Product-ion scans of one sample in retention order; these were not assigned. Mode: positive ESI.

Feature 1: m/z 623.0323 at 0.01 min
125.9640:4 269.9224:4 289.9310:6 329.9481:4 331.9432:8 351.9503:7 393.9630:18 395.9589:3 413.9708:11 415.9653:11 455.9828:15 457.9793:5 475.9897:18 477.9854:30 540.0038:79 541.0067:8 558.0153:24 623.0322:100

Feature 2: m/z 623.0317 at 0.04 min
269.9223:4 289.9304:6 290.9138:4 331.9426:11 351.9507:6 353.9453:4 393.9628:20 413.9701:12 415.9666:12 455.9819:17 457.9785:5 475.9901:20 477.9850:35 478.9822:4 540.0037:91 541.0067:10 558.0162:28 623.0317:100

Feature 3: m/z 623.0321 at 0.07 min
289.9297:6 291.9255:3 331.9417:9 351.9488:7 353.9463:4 373.9568:4 393.9631:19 395.9598:4 413.9697:13 415.9653:12 455.9824:16 457.9788:5 475.9892:17 477.9851:32 540.0041:84 541.0061:9 558.0154:27 559.0165:3 623.0316:100

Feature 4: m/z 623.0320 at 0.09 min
289.9292:6 290.9144:3 291.9250:3 331.9436:10 333.9390:4 351.9505:8 353.9460:4 373.9576:4 393.9634:18 413.9693:11 415.9651:10 455.9828:16 457.9770:5 475.9887:19 477.9854:31 540.0042:85 541.0074:10 558.0150:28 623.0319:100

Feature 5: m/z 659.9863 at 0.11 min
220.9155:6 339.1802:19 340.1884:7 341.1968:100 342.2041:22 343.2090:29 344.2166:15 355.1788:11 357.1912:18 359.2143:5 402.3341:6 602.0231:10 622.0224:10

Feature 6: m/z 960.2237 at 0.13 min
339.1829:71 340.1837:16 341.1975:50 342.2010:8 343.2151:11 357.1931:13 644.0112:100 645.0128:25

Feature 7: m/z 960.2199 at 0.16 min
339.1826:67 340.1859:19 341.2007:48 342.2000:12 343.2131:7 357.1962:8 644.0121:100 645.0114:21

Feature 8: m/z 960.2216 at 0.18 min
339.1819:62 340.1858:13 341.1980:56 342.1996:17 343.2123:9 357.1965:9 622.0328:4 644.0104:100 645.0144:16

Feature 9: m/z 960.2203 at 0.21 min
226.9349:10 339.1850:56 340.1873:18 341.1981:48 342.2025:16 343.2107:13 357.1986:14 409.2067:4 511.0374:4 644.0131:100 645.0066:8

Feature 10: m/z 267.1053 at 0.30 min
91.0210:13 95.0164:12 105.0397:11 110.9454:20 113.0321:10 119.0573:16 124.9636:21 126.9789:10 137.0337:11 138.9793:11 142.0526:15 142.9769:16 145.0380:14 147.0549:17 149.0702:12 156.9921:10 164.9972:16 168.9956:13 179.0146:13 180.9957:10 183.0082:10 189.0233:10 199.0120:10 209.0304:12 209.0614:11 215.0128:10 215.0425:11 267.1058:100

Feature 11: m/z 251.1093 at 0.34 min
79.0201:11 81.0348:10 91.0205:15 95.0174:12 98.9435:8 105.0400:20 110.9456:9 117.0417:12 119.0549:10 124.9632:15 133.0409:9 133.0773:12 135.0514:12 137.0695:13 138.9789:11 140.9967:13 148.9870:8 155.0636:9 156.9970:10 157.0307:10 159.0575:11 164.9615:9 168.9938:8 205.0349:8 213.0255:9 219.0333:9 249.0924:12 251.1103:100

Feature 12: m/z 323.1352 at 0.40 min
91.0241:10 95.0168:13 121.0733:12 123.0524:14 131.0585:12 133.0394:10 137.0336:16 137.0682:20 138.9796:10 143.0604:11 145.0740:25 147.0561:10 149.0712:16 157.0748:11 159.0548:10 161.0714:13 169.0704:10 171.0084:11 175.0916:11 187.0069:10 191.0124:10 201.1067:12 227.0422:10 247.1158:11 293.1221:18 305.1188:15 321.1181:51 323.1350:100

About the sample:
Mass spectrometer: maXis
Sample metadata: extract: dichloromethane-methanol (1:1); method: C18 reverse phase, ESI positive, maXis; run type: standard
Title: Sarcophyton coral samples from Palau
